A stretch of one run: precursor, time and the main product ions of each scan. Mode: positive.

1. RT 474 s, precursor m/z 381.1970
peakList <- data.frame(mz = c(340.1989, 264.0694, 341.2207, 169.1158, 341.1738, 312.1544, 281.1230, 326.2222, 119.0835, 363.3083, 209.1322, 371.2360, 129.0713, 307.1835),
  intensity = c(100, 52, 49, 47, 44, 42, 39, 39, 36, 33, 31, 31, 29, 27))

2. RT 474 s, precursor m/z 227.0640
peakList <- data.frame(mz = c(181.0908, 180.0873, 198.0945, 209.0984, 166.0773, 180.0773, 186.0497, 182.0987, 165.0755, 184.0724, 212.0719, 97.0364, 184.0809, 169.0759),
  intensity = c(100, 34, 22, 14, 11, 11, 10, 10, 8, 8, 7, 6, 6, 5))

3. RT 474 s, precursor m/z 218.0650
peakList <- data.frame(mz = c(203.0747, 204.0878, 216.0809, 191.0938, 218.0653, 191.0813, 190.0853, 141.0188, 121.0307, 128.0612, 202.0838, 143.0853, 91.0610, 127.0562),
  intensity = c(100, 56, 27, 14, 14, 13, 13, 12, 11, 9, 9, 7, 6, 6))

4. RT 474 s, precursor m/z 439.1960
peakList <- data.frame(mz = c(439.1910, 290.6845, 379.3129, 399.1904, 110.9816, 331.2393, 136.0802, 139.1271, 399.2069, 109.0681, 399.1575, 285.1504, 187.1555, 433.7989),
  intensity = c(100, 67, 65, 64, 53, 51, 50, 46, 46, 45, 42, 39, 38, 37))

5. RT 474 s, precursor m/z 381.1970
peakList <- data.frame(mz = c(341.2135, 187.1141, 281.2068, 300.2602, 279.1068, 95.0913, 281.1471, 340.0714, 381.1930, 300.2326, 225.1137, 173.0167, 307.1223, 282.1902),
  intensity = c(100, 58, 56, 49, 48, 45, 43, 43, 40, 39, 38, 37, 37, 36))

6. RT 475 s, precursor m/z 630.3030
peakList <- data.frame(mz = c(321.1460, 322.1500, 332.1688, 332.1577),
  intensity = c(100, 10, 4, 3))

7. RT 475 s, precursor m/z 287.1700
peakList <- data.frame(mz = c(173.0972, 183.1240, 145.1031, 183.1140, 133.0685, 159.1161, 145.0691, 185.1338, 197.1374, 223.1459, 171.1163, 120.0471, 205.0978, 175.1178),
  intensity = c(100, 85, 83, 77, 73, 71, 61, 49, 38, 35, 34, 34, 30, 29))

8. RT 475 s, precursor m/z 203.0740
peakList <- data.frame(mz = c(203.0738, 141.0723, 145.0711, 142.0801, 91.0578, 115.0589, 145.1032, 128.0639, 163.0574, 119.0844, 160.0861, 147.1207, 159.0774, 116.0614),
  intensity = c(100, 75, 74, 68, 42, 40, 39, 36, 36, 34, 29, 28, 25, 24))

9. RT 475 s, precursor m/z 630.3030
peakList <- data.frame(mz = c(321.1456, 322.1525, 553.9667, 333.2040, 333.2150, 630.3057, 332.1732, 350.1823, 591.3029, 211.1119, 491.0479, 332.2095, 331.1861, 567.1420),
  intensity = c(100, 10, 4, 4, 4, 4, 3, 3, 3, 3, 2, 2, 2, 2))

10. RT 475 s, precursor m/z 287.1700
peakList <- data.frame(mz = c(183.1214, 173.0929, 133.0719, 145.0995, 269.1599, 134.0659, 157.1032, 133.0614, 183.1121, 171.1165, 131.0877, 189.1571, 199.0951, 133.0996),
  intensity = c(100, 99, 85, 71, 64, 54, 54, 42, 39, 39, 37, 36, 36, 33))

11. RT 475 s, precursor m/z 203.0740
peakList <- data.frame(mz = c(119.0880, 142.0833, 141.0660, 145.0688, 105.0673, 131.0831, 93.0711, 91.0609, 129.0649, 163.0564, 176.0610, 109.0664, 161.0722, 173.0603),
  intensity = c(100, 86, 61, 58, 55, 43, 43, 41, 40, 38, 36, 35, 34, 32))

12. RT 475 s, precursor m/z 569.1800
peakList <- data.frame(mz = c(265.1096, 265.1233, 207.0608, 453.1191, 211.1368, 365.1750, 355.0953, 454.1238, 295.1729, 126.0581, 529.2621, 284.2312, 529.2341, 229.0669),
  intensity = c(100, 29, 25, 23, 21, 12, 11, 10, 10, 8, 8, 7, 7, 6))

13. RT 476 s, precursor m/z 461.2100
peakList <- data.frame(mz = c(225.0932, 256.7410, 318.1611, 196.1142, 313.1807, 217.0877, 421.1920, 267.1844, 193.1063, 295.1643, 264.1801, 197.0881, 295.1838, 167.0329),
  intensity = c(100, 21, 19, 17, 16, 16, 16, 15, 14, 14, 13, 13, 13, 12))

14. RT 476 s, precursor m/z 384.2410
peakList <- data.frame(mz = c(100.1123, 114.0515, 299.1315, 252.2315, 112.1159, 299.1190, 343.2209, 343.1828, 115.0417, 152.1496, 209.0658, 325.2184, 114.0658, 86.0713),
  intensity = c(100, 87, 81, 78, 72, 61, 43, 43, 41, 41, 40, 35, 35, 33))

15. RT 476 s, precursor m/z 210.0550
peakList <- data.frame(mz = c(196.0905, 167.0831, 154.0798, 153.0717, 168.0973, 181.0669, 168.1057, 196.1328, 154.0907, 155.0825, 193.1081, 183.0754, 155.0935, 93.0765),
  intensity = c(100, 34, 27, 24, 22, 21, 14, 12, 11, 10, 10, 9, 9, 8))

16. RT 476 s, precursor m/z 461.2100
peakList <- data.frame(mz = c(225.0900, 403.1940, 318.1359, 351.0449, 433.2024, 421.1570, 360.1704, 443.2898, 333.1302, 200.0784, 434.1993, 267.1890, 107.0924, 271.1327),
  intensity = c(100, 96, 46, 43, 43, 41, 39, 39, 38, 35, 35, 34, 32, 30))

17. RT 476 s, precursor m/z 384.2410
peakList <- data.frame(mz = c(299.1366, 196.1328, 114.0573, 252.2364, 343.1998, 297.2376, 131.0937, 125.0994, 343.1841, 101.1212, 259.1126, 324.2132, 77.0480, 219.1116),
  intensity = c(100, 99, 91, 90, 79, 74, 61, 57, 53, 47, 46, 44, 43, 40))

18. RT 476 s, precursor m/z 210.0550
peakList <- data.frame(mz = c(196.0867, 196.1008, 155.0872, 154.0803, 153.0702, 168.0948, 168.1039, 195.0825, 178.0748, 142.0776, 193.0982, 92.0639, 128.0626, 126.0104),
  intensity = c(100, 71, 51, 32, 30, 29, 21, 18, 16, 13, 12, 12, 9, 9))

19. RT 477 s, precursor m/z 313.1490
peakList <- data.frame(mz = c(243.1016, 225.0918, 227.1088, 244.1106, 211.1120, 207.0818, 197.0973, 283.1695, 213.0862, 213.0957, 211.1196, 295.1661, 265.1641, 226.0905),
  intensity = c(100, 78, 14, 13, 13, 12, 11, 11, 10, 10, 7, 7, 6, 5))

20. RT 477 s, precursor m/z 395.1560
peakList <- data.frame(mz = c(354.1817, 377.1750, 354.1915, 306.1562, 272.9176, 312.1974, 273.1260, 377.1891, 280.2183, 346.2492, 227.1093, 121.0994, 273.1400, 314.1707),
  intensity = c(100, 77, 44, 42, 30, 28, 28, 27, 26, 26, 24, 21, 21, 20))

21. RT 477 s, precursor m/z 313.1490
peakList <- data.frame(mz = c(243.1015, 225.0916, 213.0918, 244.1067, 211.1130, 207.0793, 257.1199, 197.0999, 283.1684, 226.0939, 221.0984, 211.1226, 295.1663, 227.1036),
  intensity = c(100, 52, 14, 11, 9, 9, 8, 7, 7, 5, 5, 4, 4, 4))

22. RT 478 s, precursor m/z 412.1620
peakList <- data.frame(mz = c(297.0395, 149.0244, 189.0549, 355.0829, 207.0664, 289.1154, 121.0291),
  intensity = c(100, 60, 46, 24, 13, 4, 3))

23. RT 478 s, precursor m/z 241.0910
peakList <- data.frame(mz = c(198.1044, 183.0809, 223.1133, 199.1095, 200.1098, 197.0991, 165.0707, 184.0936, 208.0910, 184.0847, 212.1128, 167.0845, 91.0570, 208.0806),
  intensity = c(100, 41, 28, 14, 9, 7, 4, 4, 4, 3, 3, 3, 3, 3))

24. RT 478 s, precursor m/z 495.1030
peakList <- data.frame(mz = c(395.0735, 229.0452, 207.0672, 229.0574, 396.0735, 149.0239, 208.0793, 149.0336, 451.1475, 320.1247, 208.0689, 171.1109, 335.1878, 455.2267),
  intensity = c(100, 46, 36, 18, 17, 15, 9, 8, 8, 7, 6, 6, 6, 5))

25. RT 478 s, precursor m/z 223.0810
peakList <- data.frame(mz = c(208.0914, 180.0914, 147.0096, 165.0740, 97.9693, 208.0834, 152.0650, 181.1012, 182.0718, 209.0897, 190.0880, 167.0815, 191.0834, 208.1068),
  intensity = c(100, 71, 68, 66, 53, 47, 24, 24, 22, 22, 21, 21, 20, 19))

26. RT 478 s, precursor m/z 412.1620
peakList <- data.frame(mz = c(297.0404, 149.0240, 189.0544, 355.0829, 207.0672, 247.0974, 281.0514),
  intensity = c(100, 49, 34, 26, 11, 3, 2))

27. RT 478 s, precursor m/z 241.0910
peakList <- data.frame(mz = c(198.1053, 223.1127, 183.0797, 199.1133, 183.0916, 197.0912, 91.0555, 200.1083, 208.0887, 91.0617, 128.0658, 197.1004, 184.0866, 224.1129),
  intensity = c(100, 22, 22, 12, 7, 7, 7, 6, 6, 4, 4, 4, 4, 4))

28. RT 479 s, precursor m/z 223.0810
peakList <- data.frame(mz = c(208.0928, 147.0142, 147.0044, 179.0878, 195.1176, 165.0700, 97.9729, 191.0878, 119.0125, 195.1108, 209.0983, 124.0083, 95.0891, 180.0942),
  intensity = c(100, 80, 69, 36, 30, 30, 20, 20, 17, 15, 14, 14, 13, 13))

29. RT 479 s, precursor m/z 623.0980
peakList <- data.frame(mz = c(207.0670, 229.0503, 149.0249, 457.1013, 417.0516, 210.9982, 208.0649, 399.1100, 435.0941, 171.0027, 457.0883, 388.8244, 435.1095, 149.1094),
  intensity = c(100, 45, 35, 21, 13, 12, 10, 9, 8, 8, 7, 7, 6, 5))

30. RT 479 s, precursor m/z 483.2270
peakList <- data.frame(mz = c(295.1774, 101.0622, 211.1104, 423.2422, 296.1783, 455.2199, 455.7134, 248.1004, 209.0856, 361.1864, 176.1423, 265.1550, 310.1167, 342.8160),
  intensity = c(100, 74, 67, 29, 22, 19, 17, 16, 13, 12, 11, 11, 11, 11))

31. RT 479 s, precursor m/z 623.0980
peakList <- data.frame(mz = c(207.0654, 229.0456, 149.0256, 457.0835, 229.0595, 457.1001, 417.0572, 208.0689, 435.1004, 539.8532, 230.0519, 436.1188, 502.3473, 171.0033),
  intensity = c(100, 45, 32, 15, 14, 14, 11, 11, 9, 9, 7, 7, 6, 5))

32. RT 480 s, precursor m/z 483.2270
peakList <- data.frame(mz = c(211.1136, 295.1694, 101.0657, 296.1804, 367.1353, 296.1698, 451.2392, 455.7225, 237.1312, 259.0763, 465.2202, 309.1341, 309.1447, 425.7135),
  intensity = c(100, 61, 24, 21, 12, 11, 11, 10, 10, 10, 9, 9, 8, 8))

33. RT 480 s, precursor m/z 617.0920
peakList <- data.frame(mz = c(245.0447, 600.1146, 599.1145, 229.0522, 393.0569, 207.0700, 246.0514, 205.0544, 207.0621, 599.1395, 223.0587, 339.1485, 133.0884, 280.1994),
  intensity = c(100, 33, 27, 17, 15, 12, 12, 10, 10, 8, 8, 7, 6, 6))

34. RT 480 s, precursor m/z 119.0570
peakList <- data.frame(mz = c(91.0525, 78.0455, 77.0394, 115.0557, 103.0546, 50.0146, 117.0720, 77.0445, 92.0655, 104.0620, 117.0631, 65.0401, 77.0312, 104.0712),
  intensity = c(100, 39, 38, 37, 26, 11, 11, 9, 8, 8, 6, 5, 5, 5))

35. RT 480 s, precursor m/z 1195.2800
peakList <- data.frame(mz = c(617.0995, 617.1279, 601.1271, 618.0920, 601.1562, 1076.0375, 986.7551, 824.1732, 618.1344, 1174.5864, 930.9626, 1040.2393, 602.1372, 411.0464),
  intensity = c(100, 58, 45, 26, 21, 17, 14, 13, 13, 11, 11, 11, 11, 11))

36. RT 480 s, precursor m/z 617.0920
peakList <- data.frame(mz = c(245.0452, 599.1101, 207.0712, 229.0494, 223.0659, 246.0460, 393.0511, 394.0598, 575.3320, 228.2720, 189.0573, 223.0581, 434.1284, 403.1110),
  intensity = c(100, 64, 47, 39, 37, 34, 28, 21, 19, 18, 16, 15, 15, 14))

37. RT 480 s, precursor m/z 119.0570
peakList <- data.frame(mz = c(91.0550, 77.0402, 78.0478, 115.0545, 92.0585, 103.0586, 78.0383, 65.0431, 104.0688, 79.0568, 103.0483, 63.0240, 117.0700, 65.0373),
  intensity = c(100, 66, 40, 15, 14, 12, 11, 11, 9, 9, 7, 5, 5, 4))

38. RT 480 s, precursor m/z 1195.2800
peakList <- data.frame(mz = c(1195.2740, 601.1387, 617.0956, 1029.2150, 961.7313, 617.1233, 618.2227, 529.3535, 1080.6078, 685.3680, 957.0904, 1040.2759, 529.3176, 1155.5306),
  intensity = c(100, 38, 26, 17, 14, 12, 12, 9, 9, 9, 7, 7, 6, 6))

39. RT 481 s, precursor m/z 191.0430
peakList <- data.frame(mz = c(151.0569, 164.0562, 164.0662, 189.0760, 165.0644, 163.0493, 150.0446, 164.0739, 163.0597),
  intensity = c(100, 35, 35, 31, 29, 23, 16, 12, 10))

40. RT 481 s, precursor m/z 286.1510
peakList <- data.frame(mz = c(258.1856, 259.1875, 215.1065, 173.0853, 216.1122, 173.1360, 119.0878, 227.0893, 135.0824, 79.0583, 147.1283, 259.2066, 144.0840, 187.1053),
  intensity = c(100, 18, 5, 5, 4, 3, 3, 3, 3, 3, 3, 2, 2, 2))

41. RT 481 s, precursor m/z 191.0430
peakList <- data.frame(mz = c(151.0546, 164.0612, 165.0744, 163.0511, 150.0468, 189.0700, 163.0567, 91.0598, 68.9818, 109.0169, 107.0863, 117.0639, 68.9423, 125.0391),
  intensity = c(100, 59, 25, 23, 21, 18, 12, 12, 11, 6, 6, 6, 6, 6))

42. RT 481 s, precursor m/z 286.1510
peakList <- data.frame(mz = c(258.1852, 135.0737, 230.1308, 172.0975, 173.1352, 243.1634, 242.1582, 259.1786, 136.0821, 167.0900, 199.1270, 269.1800, 162.0906, 145.0730),
  intensity = c(100, 10, 10, 8, 8, 7, 5, 5, 5, 5, 5, 5, 5, 4))

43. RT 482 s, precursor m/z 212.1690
peakList <- data.frame(mz = c(130.1267, 197.0950, 130.1180, 88.0757, 141.0766, 154.0737, 167.0963, 197.0881, 169.0990, 131.1270, 131.1182, 88.9546, 100.0713, 155.0789),
  intensity = c(100, 45, 35, 22, 20, 18, 16, 16, 13, 13, 11, 10, 9, 8))

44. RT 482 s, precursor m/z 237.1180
peakList <- data.frame(mz = c(121.1019, 107.0872, 159.1193, 105.0724, 135.0882, 222.1214, 177.1284, 91.0537, 136.0885, 133.1028, 131.0925, 119.0899, 79.0588, 106.0416),
  intensity = c(100, 77, 61, 52, 50, 47, 43, 41, 26, 25, 24, 24, 23, 22))

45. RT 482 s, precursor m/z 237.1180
peakList <- data.frame(mz = c(107.0849, 121.1000, 119.0863, 105.0753, 91.0543, 159.1192, 222.1283, 177.1319, 93.0696, 223.1287, 117.0734, 79.0611, 149.0953, 93.0747),
  intensity = c(100, 92, 74, 56, 48, 39, 38, 35, 30, 29, 28, 25, 24, 24))

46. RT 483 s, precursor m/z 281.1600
peakList <- data.frame(mz = c(211.1120, 212.1135, 207.1161, 207.1289, 235.1504, 221.1339, 208.1189, 209.1391, 206.1096, 225.1299, 155.0859, 238.1368, 192.0942, 212.1296),
  intensity = c(100, 9, 9, 6, 6, 5, 4, 4, 4, 4, 4, 4, 4, 4))

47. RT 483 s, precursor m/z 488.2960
peakList <- data.frame(mz = c(488.2943, 100.1196, 356.1517, 100.1111, 260.7089, 188.0844, 426.8266, 426.2748, 323.1514, 411.1173, 211.1232, 471.2513, 100.1042, 347.1583),
  intensity = c(100, 95, 45, 42, 38, 35, 35, 34, 33, 33, 31, 31, 28, 25))

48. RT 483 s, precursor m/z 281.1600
peakList <- data.frame(mz = c(211.1129, 212.1217, 225.1300, 221.1275, 220.1228, 212.1103, 207.1218, 225.1395, 159.0798, 206.1086, 248.1598, 209.1285, 207.1121, 251.1478),
  intensity = c(100, 9, 8, 7, 6, 5, 4, 4, 3, 3, 3, 3, 3, 3))

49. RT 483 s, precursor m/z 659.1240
peakList <- data.frame(mz = c(229.0450, 229.0558, 149.0242, 287.0598, 601.1349, 413.1276, 313.1788, 493.1114, 207.0685, 414.1411, 499.7663, 395.0864, 643.3048, 230.0530),
  intensity = c(100, 77, 44, 42, 23, 22, 21, 20, 20, 17, 17, 16, 15, 14))

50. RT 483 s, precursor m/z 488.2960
peakList <- data.frame(mz = c(222.0203, 488.2977, 100.1123, 179.0034, 325.8033, 406.2395, 211.1188, 243.1400, 297.1151, 314.1833, 317.2129, 81.0765, 249.3011, 281.1424),
  intensity = c(100, 72, 65, 41, 35, 34, 32, 31, 30, 30, 30, 29, 29, 26))

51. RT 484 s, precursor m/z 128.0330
peakList <- data.frame(mz = c(102.0474, 126.0461, 78.0469, 103.0524, 126.0545, 77.0433, 77.0363, 78.0528),
  intensity = c(100, 13, 9, 7, 5, 3, 3, 3))

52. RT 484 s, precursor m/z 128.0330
peakList <- data.frame(mz = c(102.0471, 102.0538, 126.0488, 78.0469, 103.0501, 77.0370, 77.0412, 101.0406, 74.0196),
  intensity = c(100, 23, 13, 13, 9, 6, 6, 4, 3))

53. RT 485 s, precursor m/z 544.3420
peakList <- data.frame(mz = c(262.1668, 244.1549, 187.1142, 263.1719, 426.2762, 255.2167, 505.2459, 283.2123, 265.1957, 227.1400, 426.2592, 188.1186, 226.1433, 381.1421),
  intensity = c(100, 57, 43, 15, 13, 13, 10, 10, 9, 8, 7, 7, 6, 6))

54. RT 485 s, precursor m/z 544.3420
peakList <- data.frame(mz = c(262.1654, 244.1561, 381.1426, 187.1115, 187.1234, 262.1776, 283.2049, 227.1406, 426.2578, 279.1832, 213.1265, 227.1531, 211.1095, 364.1539),
  intensity = c(100, 76, 34, 31, 28, 23, 21, 20, 19, 18, 17, 15, 14, 11))

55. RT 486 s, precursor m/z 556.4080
peakList <- data.frame(mz = c(437.2314, 279.0966, 518.3347, 229.1453, 115.0803, 117.0938, 112.0820, 241.2007, 314.2561, 393.1790, 456.3326, 133.0946, 341.2525, 427.2821),
  intensity = c(100, 75, 74, 71, 61, 60, 57, 56, 54, 53, 49, 43, 43, 43))

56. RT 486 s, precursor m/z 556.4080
peakList <- data.frame(mz = c(371.2515, 115.0769, 127.0872, 172.1227, 515.2429, 539.2950, 419.7137, 408.7218, 275.0540, 474.2992, 521.2694, 470.7622, 497.2809, 177.1136),
  intensity = c(100, 96, 83, 82, 70, 70, 69, 68, 63, 60, 56, 55, 52, 49))

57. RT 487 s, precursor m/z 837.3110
peakList <- data.frame(mz = c(837.3133, 493.1654, 579.2048, 475.1615, 561.1977, 647.2261, 475.1413, 389.1201, 647.2543, 779.8262, 752.2822, 580.2155, 407.1353, 734.2574),
  intensity = c(100, 21, 12, 8, 5, 4, 4, 4, 3, 3, 3, 2, 2, 2))

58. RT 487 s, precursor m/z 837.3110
peakList <- data.frame(mz = c(837.3137, 493.1657, 579.2084, 475.1567, 580.2108, 561.1874, 649.2636, 648.2304, 389.1162, 733.2734, 301.0983, 561.2078, 546.2500, 579.1819),
  intensity = c(100, 17, 11, 5, 3, 3, 3, 2, 2, 2, 2, 2, 2, 2))

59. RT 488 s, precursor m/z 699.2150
peakList <- data.frame(mz = c(655.3705, 265.1145, 668.8478, 490.8905, 654.3234, 653.3863, 229.0670, 311.1381, 397.0920, 253.2223, 281.1474, 299.1563, 419.7208, 473.1549),
  intensity = c(100, 88, 71, 68, 66, 63, 57, 53, 51, 50, 49, 49, 49, 49))

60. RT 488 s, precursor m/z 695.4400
peakList <- data.frame(mz = c(265.1086, 333.1692, 534.1834, 583.2862, 655.2896, 472.1770, 656.3212, 335.1911, 323.1788, 655.3250, 283.1636, 567.2923, 380.2444, 453.1087),
  intensity = c(100, 98, 78, 71, 71, 65, 65, 62, 58, 49, 46, 46, 44, 44))

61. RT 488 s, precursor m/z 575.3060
peakList <- data.frame(mz = c(557.2347, 244.1169, 96.0862, 193.0750, 347.2139, 172.1109, 211.1156, 354.1550, 535.2034, 156.0686, 149.0243, 211.1069, 559.0732, 207.0659),
  intensity = c(100, 77, 66, 66, 60, 53, 52, 48, 48, 45, 43, 42, 42, 41))

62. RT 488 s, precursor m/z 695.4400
peakList <- data.frame(mz = c(567.3100, 567.2861, 399.2765, 610.2669, 543.2665, 265.1077, 629.9786, 630.4511, 409.2421, 579.3380, 597.2628, 571.2936, 607.3804, 502.2795),
  intensity = c(100, 88, 73, 72, 67, 63, 60, 55, 53, 52, 43, 40, 39, 38))

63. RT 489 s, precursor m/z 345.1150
peakList <- data.frame(mz = c(301.1543, 264.1935, 264.2022, 319.3560, 299.1957, 171.0918, 302.1765, 304.2332, 264.1833, 171.1246, 288.1887, 126.0592, 292.1849, 206.9749),
  intensity = c(100, 66, 48, 42, 40, 36, 36, 32, 31, 29, 26, 23, 22, 21))

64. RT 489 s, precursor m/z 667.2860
peakList <- data.frame(mz = c(367.2212, 207.0628, 649.3457, 149.0268, 512.8836, 329.1686, 345.1462, 580.0594, 265.1247, 295.1222, 535.2095, 229.0444, 453.1110, 200.0803),
  intensity = c(100, 75, 70, 65, 63, 62, 55, 54, 51, 47, 45, 43, 43, 42))

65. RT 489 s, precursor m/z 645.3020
peakList <- data.frame(mz = c(345.1466, 346.1421, 346.1564, 284.1873, 257.2258, 336.2372, 335.1256, 475.1232, 382.1969, 390.1185, 497.1669, 412.2617, 351.2016, 499.1451),
  intensity = c(100, 16, 7, 6, 5, 4, 3, 3, 3, 3, 3, 3, 3, 3))

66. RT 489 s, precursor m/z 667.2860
peakList <- data.frame(mz = c(624.8447, 609.0550, 207.0653, 586.2615, 413.1243, 504.2597, 564.9590, 149.0244, 265.1081, 460.8722, 496.2776, 453.1165, 586.9684, 614.7998),
  intensity = c(100, 87, 74, 65, 62, 61, 60, 59, 54, 52, 52, 48, 48, 46))

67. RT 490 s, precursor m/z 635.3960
peakList <- data.frame(mz = c(423.2596, 522.3262, 607.4250, 310.1761, 282.1815, 322.2097, 508.3550, 310.1875, 617.4070, 421.2855, 322.2236, 421.2677, 635.3887, 494.3421),
  intensity = c(100, 88, 53, 50, 40, 40, 36, 35, 34, 33, 32, 26, 26, 26))

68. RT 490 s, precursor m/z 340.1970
peakList <- data.frame(mz = c(299.2018, 271.2051, 300.2106, 147.0833, 300.1972, 119.0890, 272.2177, 225.1350, 83.0922, 281.1856, 272.2067, 289.1721, 211.1159, 161.0619),
  intensity = c(100, 77, 18, 9, 7, 5, 4, 3, 3, 3, 3, 3, 3, 3))

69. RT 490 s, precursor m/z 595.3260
peakList <- data.frame(mz = c(207.0731, 513.2679, 306.0626, 555.3577, 437.2865, 89.0607, 153.1148, 225.1279, 279.1947, 301.1532, 399.0811, 567.1504, 175.2125, 464.2645),
  intensity = c(100, 50, 47, 43, 41, 39, 37, 35, 30, 30, 30, 30, 28, 28))

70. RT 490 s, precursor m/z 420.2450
peakList <- data.frame(mz = c(339.1265, 210.1557, 205.2057, 121.1074, 207.1125, 312.1103, 194.0764, 250.1458, 97.0419, 277.2130, 305.1051, 402.2682, 149.0260, 330.2279),
  intensity = c(100, 74, 66, 58, 56, 54, 51, 40, 39, 39, 39, 38, 37, 37))

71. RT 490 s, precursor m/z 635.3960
peakList <- data.frame(mz = c(423.2596, 310.1777, 607.4118, 522.3223, 424.2697, 635.3908, 607.4321, 421.2852, 617.4003, 608.4206, 213.1597, 322.2079, 522.3467, 395.2650),
  intensity = c(100, 77, 54, 47, 44, 42, 42, 42, 32, 32, 26, 26, 24, 23))

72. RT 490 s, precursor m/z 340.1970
peakList <- data.frame(mz = c(271.2077, 299.2011, 300.2084, 272.2086, 123.1153, 229.1927, 211.1089, 161.0607, 211.1193, 173.0996, 193.0661, 147.0807, 161.1310, 282.1927),
  intensity = c(100, 95, 19, 10, 6, 6, 6, 6, 5, 5, 4, 4, 4, 4))

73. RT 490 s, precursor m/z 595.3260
peakList <- data.frame(mz = c(466.6865, 578.3245, 577.3522, 281.1217, 271.0918, 550.1650, 294.0942, 353.2032, 385.1497, 243.1137, 255.1330, 98.1023, 556.0446, 369.1719),
  intensity = c(100, 91, 68, 58, 54, 49, 46, 45, 44, 40, 39, 38, 37, 35))

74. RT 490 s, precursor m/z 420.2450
peakList <- data.frame(mz = c(379.1877, 402.2836, 267.1812, 224.9815, 303.2316, 339.1205, 352.6664, 110.0714, 179.1257, 306.2089, 358.2954, 260.3243, 133.1044, 333.6599),
  intensity = c(100, 73, 69, 57, 57, 55, 50, 49, 49, 48, 48, 46, 41, 41))

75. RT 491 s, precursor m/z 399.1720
peakList <- data.frame(mz = c(327.1430, 281.1375, 328.1532, 207.0597, 283.1163, 181.0937, 359.1843, 282.1357, 225.0729, 328.1408, 211.0647, 189.0904, 271.0799, 281.1943),
  intensity = c(100, 19, 11, 6, 5, 5, 4, 4, 4, 3, 3, 3, 3, 3))

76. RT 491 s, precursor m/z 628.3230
peakList <- data.frame(mz = c(345.0582, 111.0772, 492.2802, 562.8204, 602.6405, 446.2538, 245.0532, 593.2867, 307.1709, 393.2245, 567.2388, 218.1260, 537.9103, 525.5750),
  intensity = c(100, 18, 15, 14, 13, 12, 12, 11, 10, 10, 10, 9, 9, 9))

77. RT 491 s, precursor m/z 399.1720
peakList <- data.frame(mz = c(327.1430, 281.1415, 328.1476, 399.1754, 207.0625, 100.1110, 181.0865, 281.1263, 225.0695, 359.2250, 128.0766, 211.0599, 81.0676, 81.0733),
  intensity = c(100, 13, 13, 12, 11, 8, 6, 6, 5, 5, 5, 4, 4, 4))

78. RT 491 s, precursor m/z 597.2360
peakList <- data.frame(mz = c(359.1623, 509.6679, 261.0815, 551.1999, 579.2972, 361.1748, 217.1004, 151.1014, 432.2385, 360.1538, 213.1199, 261.0931, 404.2152, 493.1614),
  intensity = c(100, 16, 15, 11, 11, 11, 10, 9, 9, 9, 9, 9, 9, 8))

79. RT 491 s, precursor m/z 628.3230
peakList <- data.frame(mz = c(345.0576, 345.0718, 535.2918, 177.1164, 207.1163, 293.0815, 245.0815, 133.0902, 620.3513, 345.0418, 105.0761, 595.8495, 281.1968, 311.1544),
  intensity = c(100, 67, 33, 26, 23, 23, 23, 21, 21, 18, 17, 17, 16, 16))

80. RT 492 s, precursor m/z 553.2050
peakList <- data.frame(mz = c(381.1582, 467.1864, 295.1234, 281.0974, 367.1398, 295.1112, 143.1153, 478.0946, 296.1096, 467.2143, 301.1297, 195.0625, 368.1464, 296.1295),
  intensity = c(100, 40, 39, 29, 22, 20, 15, 14, 13, 12, 9, 8, 8, 8))

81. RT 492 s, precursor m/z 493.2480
peakList <- data.frame(mz = c(395.2405, 396.2450, 211.1150, 313.2425, 380.2066, 412.1101, 458.2618, 379.3117, 314.2574, 314.3637, 365.1697, 462.2883, 211.1224, 211.1047),
  intensity = c(100, 37, 29, 24, 21, 20, 18, 17, 15, 15, 15, 13, 13, 13))

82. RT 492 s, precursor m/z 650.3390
peakList <- data.frame(mz = c(609.4384, 343.9422, 207.0698, 381.3040, 232.1257, 617.9588, 165.0945, 507.7840, 211.1489, 609.7336, 505.1226, 351.1602, 133.0910, 378.1546),
  intensity = c(100, 89, 82, 78, 75, 75, 70, 63, 61, 59, 58, 53, 50, 46))

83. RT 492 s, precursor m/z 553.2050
peakList <- data.frame(mz = c(381.1524, 295.1135, 467.1828, 553.2036, 281.1032, 467.2034, 195.0673, 436.3028, 209.0871, 367.1295, 367.1616, 439.0315, 453.1250, 189.0646),
  intensity = c(100, 51, 40, 25, 24, 20, 19, 19, 18, 15, 15, 14, 14, 13))

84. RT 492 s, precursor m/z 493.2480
peakList <- data.frame(mz = c(395.2390, 493.2434, 396.2479, 385.2017, 180.9274, 373.1818, 449.2664, 211.1099, 135.0813, 170.1234, 362.1014, 333.1535, 413.2675, 160.0891),
  intensity = c(100, 68, 34, 24, 23, 21, 20, 19, 18, 18, 18, 17, 15, 14))

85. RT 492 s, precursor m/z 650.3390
peakList <- data.frame(mz = c(207.0600, 341.2208, 572.3087, 350.1768, 333.1659, 348.1348, 601.3107, 246.2001, 501.2631, 140.0708, 161.0683, 508.1849, 426.2199, 177.1198),
  intensity = c(100, 98, 97, 84, 82, 77, 62, 59, 59, 58, 58, 58, 56, 55))

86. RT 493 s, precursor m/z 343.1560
peakList <- data.frame(mz = c(163.1198, 259.0772, 163.1125, 163.1051, 191.1102, 287.2013, 302.2019, 167.0679, 129.0487, 325.1906, 209.1701, 98.9708, 262.0463, 294.1512),
  intensity = c(100, 84, 80, 62, 60, 57, 56, 54, 47, 47, 45, 43, 42, 42))

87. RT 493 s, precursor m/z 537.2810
peakList <- data.frame(mz = c(439.2665, 357.2570, 440.2823, 440.2686, 497.2710, 513.8277, 293.6780, 497.0879, 212.1161, 259.1550, 458.2728, 358.2449, 379.1506, 457.2801),
  intensity = c(100, 35, 24, 22, 15, 11, 10, 10, 9, 9, 9, 8, 8, 8))

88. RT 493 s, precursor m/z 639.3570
peakList <- data.frame(mz = c(338.1888, 438.6741, 599.2960, 520.8317, 612.2246, 504.2696, 295.0981, 304.1272, 309.1327, 554.2939, 582.1499, 309.2309, 410.2853, 605.2936),
  intensity = c(100, 82, 74, 63, 49, 46, 40, 38, 38, 37, 37, 35, 35, 35))

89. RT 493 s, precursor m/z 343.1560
peakList <- data.frame(mz = c(163.1086, 302.1587, 215.0742, 135.1217, 161.1018, 191.1104, 298.2625, 121.0643, 279.1702, 265.1789, 259.0654, 225.0990, 307.2523, 85.0779),
  intensity = c(100, 47, 45, 42, 42, 38, 38, 31, 30, 29, 27, 26, 26, 26))

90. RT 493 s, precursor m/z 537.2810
peakList <- data.frame(mz = c(439.2675, 440.2914, 112.1206, 357.2537, 275.2168, 358.2587, 422.2877, 451.2436, 497.2355, 211.1094, 475.3036, 175.0436, 357.2669, 299.1205),
  intensity = c(100, 39, 32, 30, 27, 27, 26, 25, 24, 24, 24, 20, 19, 19))

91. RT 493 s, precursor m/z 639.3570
peakList <- data.frame(mz = c(488.2404, 293.1973, 621.3594, 568.0342, 622.3298, 525.3209, 622.4500, 311.1155, 285.1410, 472.0642, 500.3895, 465.2780, 343.2207, 542.4017),
  intensity = c(100, 78, 72, 59, 57, 56, 49, 43, 40, 37, 37, 32, 31, 31))

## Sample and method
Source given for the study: cover crops
Preparation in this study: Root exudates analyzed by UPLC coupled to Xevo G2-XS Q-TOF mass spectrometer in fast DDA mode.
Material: root exudate
Dataset: CoverCrop RootExudates LCMS/MS DDA
Tags: cover crops
